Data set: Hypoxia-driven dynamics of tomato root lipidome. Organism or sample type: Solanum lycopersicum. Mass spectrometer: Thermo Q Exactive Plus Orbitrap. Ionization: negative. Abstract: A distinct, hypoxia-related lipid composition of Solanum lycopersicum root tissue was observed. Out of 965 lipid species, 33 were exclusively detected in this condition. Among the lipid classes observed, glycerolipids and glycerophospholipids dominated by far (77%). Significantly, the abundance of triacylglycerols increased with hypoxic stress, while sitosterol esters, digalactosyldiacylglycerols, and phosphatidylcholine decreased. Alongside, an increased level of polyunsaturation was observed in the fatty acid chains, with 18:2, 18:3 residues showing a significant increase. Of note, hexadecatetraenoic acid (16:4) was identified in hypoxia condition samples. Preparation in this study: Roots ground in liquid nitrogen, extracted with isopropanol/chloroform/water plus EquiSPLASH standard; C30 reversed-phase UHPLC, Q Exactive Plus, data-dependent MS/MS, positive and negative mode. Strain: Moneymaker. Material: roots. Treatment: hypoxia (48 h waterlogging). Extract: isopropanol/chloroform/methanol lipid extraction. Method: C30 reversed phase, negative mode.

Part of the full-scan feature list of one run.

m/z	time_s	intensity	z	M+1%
115.880	444	7.3e4	-	-
100.924	444	2.8e5	-	-
173.925	446	2.3e5	-	-
112.945	446	8.1e4	-	-
144.917	446	8.0e4	-	-
606.409	446	8.9e4	1	25
116.924	446	6.0e4	-	-
118.923	448	4.4e5	-	-
100.924	448	3.1e5	-	-
610.409	448	1.0e5	-	-
101.923	448	9.2e4	-	-
114.933	449	3.3e5	-	-
112.980	449	9.1e4	-	-
115.915	450	9.1e4	-	-
101.932	450	3.6e5	-	-
101.940	450	1.4e5	-	-
113.023	450	1.2e5	-	-
115.960	450	8.7e4	-	-
144.979	450	8.2e4	-	-
144.916	451	8.5e4	-	-
118.935	451	9.4e4	-	-
149.936	452	4.6e5	-	-
130.928	452	2.5e5	-	-
117.924	452	1.4e5	-	-
115.879	452	1.0e5	-	-
112.945	452	1.0e5	-	-
112.980	453	8.6e4	-	-
118.923	454	4.7e5	-	-
100.925	454	3.2e5	-	-
131.914	454	2.7e5	-	-
605.406	454	2.2e5	-	-
158.981	454	6.6e4	-	-
134.921	455	1.5e5	-	-
160.934	455	1.4e5	-	-
116.924	455	6.4e4	-	-
117.918	456	4.0e5	-	-
112.980	456	1.0e5	-	-
144.917	456	9.1e4	-	-
144.917	456	9.0e4	-	-
144.866	456	8.4e4	-	-
158.969	456	6.0e4	-	-
655.443	457	1.1e5	1	34
115.879	457	8.3e4	-	-
794.489	458	6.0e4	1	25
792.482	459	4.0e5	1	43
580.362	461	3.3e5	1	31
134.894	462	3.4e5	-	-
112.981	463	1.0e5	-	-
449.364	463	7.8e4	-	-
118.923	464	4.6e5	-	-
213.910	466	1.9e5	-	-
113.023	466	1.2e5	-	-
115.915	466	9.6e4	-	-
115.960	466	8.5e4	-	-
144.978	466	6.9e4	-	-
334.855	466	6.1e4	-	-
134.926	466	6.0e4	-	-
101.923	466	8.4e4	-	-
923.506	466	6.8e4	1	52
734.477	466	6.7e4	1	55
112.980	467	1.0e5	-	-
134.893	468	4.5e5	-	-
117.918	468	3.6e5	-	-
201.858	468	1.3e5	-	-
112.946	468	1.1e5	-	-
210.916	468	1.1e5	-	-
115.879	468	9.1e4	-	-
144.867	468	7.6e4	-	-
135.894	468	6.5e4	-	-
144.980	468	6.3e4	-	-
144.928	469	8.9e4	-	-
112.981	470	8.8e4	-	-
840.540	473	8.2e4	-	-
115.915	474	7.0e4	-	-
116.924	474	6.1e4	-	-
144.917	475	7.1e4	-	-
134.893	475	3.8e5	-	-
115.915	476	6.0e4	-	-
704.430	478	2.4e5	1	38
327.291	478	1.4e5	-	-
112.945	478	9.8e4	-	-
115.916	478	6.5e4	-	-
115.960	479	7.7e4	-	-
133.922	481	4.6e5	-	-
118.923	481	4.4e5	-	-
112.980	481	1.0e5	-	-
130.928	481	2.1e5	-	-
113.024	481	9.6e4	-	-
115.915	481	8.0e4	-	-
119.923	481	6.7e4	-	-
669.458	482	1.1e5	1	57
113.023	483	1.3e5	-	-
118.923	484	4.2e5	-	-
134.893	484	3.8e5	-	-
144.917	485	6.7e4	-	-
112.980	486	1.3e5	-	-
144.917	486	7.7e4	-	-
158.990	486	7.7e4	-	-
144.866	486	6.3e4	-	-
112.981	488	1.2e5	-	-
399.348	488	1.1e5	-	-
115.915	489	7.4e4	-	-
752.487	489	6.5e4	-	-
113.988	489	4.9e5	-	-
117.918	489	3.3e5	-	-
113.023	489	2.0e5	-	-
542.164	489	8.2e4	1	41
159.038	489	7.0e4	-	-
274.896	489	5.9e4	-	-
428.187	490	3.5e5	-	-
383.189	490	2.4e5	1	25
112.945	491	1.3e5	-	-
158.981	491	7.0e4	-	-
115.879	491	6.6e4	-	-
158.909	491	6.4e4	-	-
429.190	491	1.1e5	-	-
113.022	491	1.0e5	-	-
794.498	492	7.8e4	1	50
112.946	493	1.1e5	-	-
100.924	494	2.3e5	-	-
113.022	494	1.2e5	-	-
112.980	496	1.5e5	-	-
112.945	496	1.3e5	-	-
593.406	497	1.5e5	1	42
248.960	497	1.2e5	-	-
158.981	497	7.5e4	-	-
333.856	497	6.5e4	-	-
134.893	498	4.3e5	-	-
160.973	498	3.9e5	1	4
101.932	498	2.9e5	-	-
114.933	498	2.8e5	-	-
130.928	498	1.7e5	-	-
160.978	498	1.4e5	-	-
336.856	498	7.1e4	-	-
158.911	498	6.3e4	-	-
158.967	499	9.8e4	-	-
394.275	499	6.1e4	1	41
117.918	500	2.8e5	-	-
113.023	500	1.6e5	-	-
112.981	500	1.5e5	-	-
536.372	500	9.8e4	-	-
115.915	500	7.7e4	-	-
159.040	500	7.6e4	-	-
137.023	502	6.5e4	-	-
157.050	503	5.9e4	-	-
158.968	504	7.3e4	-	-
159.038	504	6.3e4	-	-
122.023	504	5.9e4	-	-
113.925	504	4.7e5	-	-
261.914	504	7.8e4	-	-
115.915	504	6.4e4	-	-
137.023	505	6.0e4	-	-
112.946	505	1.2e5	-	-
158.968	505	6.3e4	-	-
113.023	507	1.5e5	-	-
100.924	507	1.7e5	-	-
113.925	508	3.8e5	-	-
158.968	509	6.0e4	-	-
146.922	510	1.3e5	-	-
112.981	510	1.2e5	-	-
619.422	510	2.6e5	-	-
620.425	512	1.0e5	-	-
399.348	512	9.3e4	-	-
113.022	512	6.9e4	-	-
121.028	513	1.6e5	-	-
100.924	515	2.2e5	-	-
131.914	515	1.8e5	-	-
144.916	515	6.3e4	-	-
112.980	516	1.5e5	-	-
112.946	516	1.2e5	-	-
158.968	516	6.1e4	-	-
113.925	517	4.8e5	-	-
173.925	517	1.6e5	-	-
837.483	517	1.1e5	1	43
115.960	517	6.9e4	-	-
115.915	517	6.5e4	-	-
159.040	517	5.9e4	-	-
853.487	518	3.2e5	1	54
115.915	518	6.8e4	-	-
158.990	520	1.0e5	-	-
112.945	521	1.4e5	-	-
594.378	522	1.7e5	1	39
112.980	522	1.6e5	-	-
130.928	522	1.6e5	-	-
113.024	522	1.1e5	-	-
112.946	524	1.2e5	-	-
131.914	525	1.6e5	-	-
112.980	525	1.5e5	-	-
130.928	525	1.4e5	-	-
113.024	525	1.1e5	-	-
903.457	526	7.2e4	1	40
113.023	527	1.6e5	-	-
118.923	529	3.0e5	-	-
112.945	529	1.2e5	-	-
160.934	529	1.0e5	-	-
113.024	529	6.6e4	-	-
115.879	529	6.3e4	-	-
257.908	530	1.1e5	-	-
130.928	531	1.7e5	-	-
112.980	531	1.3e5	-	-
131.914	531	1.8e5	-	-
201.858	532	7.1e4	-	-
117.918	532	2.9e5	-	-
199.850	532	1.6e5	-	-
608.393	532	6.5e4	1	38
633.437	533	7.0e4	-	-
303.898	533	2.3e5	-	-
130.928	533	1.8e5	-	-
158.990	533	9.2e4	-	-
210.916	533	8.7e4	-	-
113.925	534	4.3e5	-	-
200.858	534	3.4e5	-	-
118.923	534	3.1e5	-	-
112.981	535	1.2e5	-	-
260.899	535	6.0e4	-	-
113.023	536	1.5e5	-	-
259.901	536	2.0e5	-	-
607.422	536	1.5e5	-	-
341.306	536	1.1e5	1	24
115.915	536	6.8e4	-	-
304.899	536	6.0e4	-	-
256.906	538	9.5e4	-	-
213.910	538	1.4e5	1	15
149.936	538	4.2e5	1	3
114.933	539	2.6e5	-	-
115.959	539	6.9e4	-	-
142.928	540	4.5e5	-	-
117.918	540	3.0e5	-	-
136.890	540	1.1e5	-	-
158.990	540	9.0e4	-	-
336.856	540	7.7e4	-	-
158.967	540	6.8e4	-	-
115.961	540	6.1e4	-	-
113.925	540	4.6e5	-	-
133.922	540	4.2e5	-	-
134.893	540	2.9e5	-	-
101.932	540	2.8e5	-	-
100.924	540	2.2e5	-	-
112.980	540	1.5e5	-	-
115.915	540	7.4e4	-	-
160.934	541	8.1e4	-	-
144.916	541	6.3e4	-	-
115.879	541	6.2e4	-	-
131.914	542	2.0e5	-	-
112.945	542	1.2e5	-	-
130.928	542	2.0e5	-	-
112.980	543	1.5e5	-	-
146.922	543	9.1e4	-	-
121.028	543	1.7e5	-	-
112.946	543	1.2e5	-	-
158.990	543	9.2e4	-	-
517.390	543	7.9e4	1	36
158.968	543	7.5e4	-	-
158.910	543	5.9e4	-	-
158.981	544	6.3e4	-	-
113.023	544	1.5e5	-	-
121.028	546	1.6e5	-	-
158.969	546	6.8e4	-	-
113.023	546	1.4e5	-	-
118.925	547	2.1e5	-	-
115.916	548	6.0e4	-	-
157.050	548	6.0e4	-	-
112.980	549	1.3e5	-	-
100.924	551	2.1e5	-	-
145.049	551	2.0e5	-	-
121.028	551	1.8e5	-	-
158.981	551	6.9e4	-	-
619.422	551	2.7e5	1	36
796.514	551	2.2e5	1	51
146.922	554	9.6e4	-	-
117.018	554	8.4e4	-	-
113.023	555	1.5e5	-	-
117.918	556	2.8e5	-	-
112.946	557	1.2e5	-	-
138.018	557	1.2e5	-	-
144.916	557	6.1e4	-	-
113.925	558	4.4e5	-	-
149.936	558	3.6e5	-	-
118.923	558	2.9e5	-	-
130.928	558	1.7e5	-	-
112.980	558	1.5e5	-	-
113.023	559	1.9e5	-	-
257.908	559	7.0e4	-	-
113.988	560	4.9e5	-	-
112.980	560	1.7e5	-	-
158.990	560	1.0e5	-	-
604.462	561	8.1e4	-	-
803.197	562	9.9e4	1	68
112.945	562	1.2e5	-	-
116.920	563	4.8e5	-	-
112.980	564	1.3e5	-	-
477.395	564	1.6e5	-	-
633.437	564	1.2e5	1	52
146.922	564	1.0e5	-	-
112.946	566	1.2e5	-	-
113.024	566	1.1e5	-	-
158.990	566	9.0e4	-	-
638.440	568	2.4e5	1	36
116.920	568	4.5e5	-	-
112.980	569	1.3e5	-	-
248.960	571	9.9e4	-	-
839.498	572	2.2e5	1	56
113.023	572	1.5e5	-	-
708.461	572	1.3e5	1	51
112.980	572	1.3e5	-	-
829.487	573	6.1e4	-	-
818.491	574	7.7e4	1	30
142.928	575	3.3e5	-	-
117.918	575	1.8e5	-	-
109.066	575	1.3e5	-	-
728.532	575	1.1e5	1	46
817.488	576	1.7e5	-	-
109.178	576	6.9e4	-	-
117.918	577	2.0e5	-	-
149.936	578	3.4e5	-	-
112.980	578	1.0e5	-	-
608.393	579	8.9e4	1	39
113.925	581	3.7e5	-	-
130.928	581	1.5e5	-	-
838.433	582	1.1e5	1	68
256.906	583	9.9e4	-	-
113.925	583	4.0e5	-	-
216.879	583	3.0e5	-	-
117.918	583	2.5e5	-	-
160.917	583	1.6e5	-	-
190.888	583	1.2e5	-	-
201.858	583	8.6e4	-	-
184.889	583	7.8e4	-	-
187.888	583	7.7e4	-	-
135.894	583	7.6e4	-	-
334.855	583	6.9e4	-	-
160.892	583	6.4e4	-	-
115.879	583	6.0e4	-	-
621.437	584	4.6e5	1	39
220.877	584	3.3e5	-	-
200.858	584	3.3e5	-	-
219.878	584	2.9e5	-	-
259.901	584	2.1e5	1	10
224.880	584	2.0e5	-	-
136.890	584	1.9e5	-	-
221.878	584	1.9e5	-	-
218.877	584	1.9e5	-	-
146.921	584	1.8e5	-	-
336.856	584	1.1e5	-	-
117.924	584	8.9e4	-	-
188.887	584	8.7e4	-	-
162.892	584	8.2e4	1	13
333.856	584	6.8e4	-	-
260.899	584	6.6e4	-	-
156.894	584	6.0e4	-	-
144.916	584	5.9e4	-	-
159.893	584	6.5e4	-	-
112.980	585	1.1e5	-	-
791.495	585	7.3e4	-	-
100.924	587	1.6e5	-	-
770.498	588	1.8e5	1	44
146.922	589	1.1e5	-	-
817.487	589	1.2e5	-	-
112.980	590	1.4e5	-	-
158.990	590	9.2e4	-	-
158.967	590	6.5e4	-	-
810.529	591	1.2e5	-	-
796.514	591	1.1e5	1	47
100.924	593	1.8e5	-	-
112.980	593	1.6e5	-	-
469.315	593	8.3e4	1	24
113.925	593	3.6e5	-	-
790.520	593	9.2e4	1	23
401.327	594	7.9e4	1	24
789.516	595	1.5e5	-	-
112.945	595	1.3e5	-	-
112.989	595	1.2e5	-	-
101.932	596	2.5e5	-	-
100.924	596	2.0e5	-	-
130.928	596	1.7e5	-	-
773.517	596	1.3e5	-	-
691.434	596	1.1e5	1	45
784.514	596	1.1e5	1	40
115.915	596	6.3e4	-	-
149.936	596	3.6e5	-	-
145.049	596	2.0e5	1	11
199.850	596	1.2e5	-	-
342.855	596	6.7e4	-	-
115.959	596	6.1e4	-	-
113.925	598	4.9e5	-	-
772.514	598	2.9e5	-	-
303.898	599	1.6e5	-	-
146.927	600	9.9e4	-	-
742.547	600	9.3e4	1	57
101.923	600	7.3e4	-	-
201.858	600	5.9e4	-	-
805.487	601	6.9e4	-	-
767.487	602	3.3e5	1	50
729.471	602	9.3e4	1	46
113.023	603	1.6e5	-	-
210.916	603	8.8e4	-	-
115.960	603	6.0e4	-	-
334.855	603	5.9e4	-	-
100.924	603	2.2e5	-	-
213.910	603	1.3e5	-	-
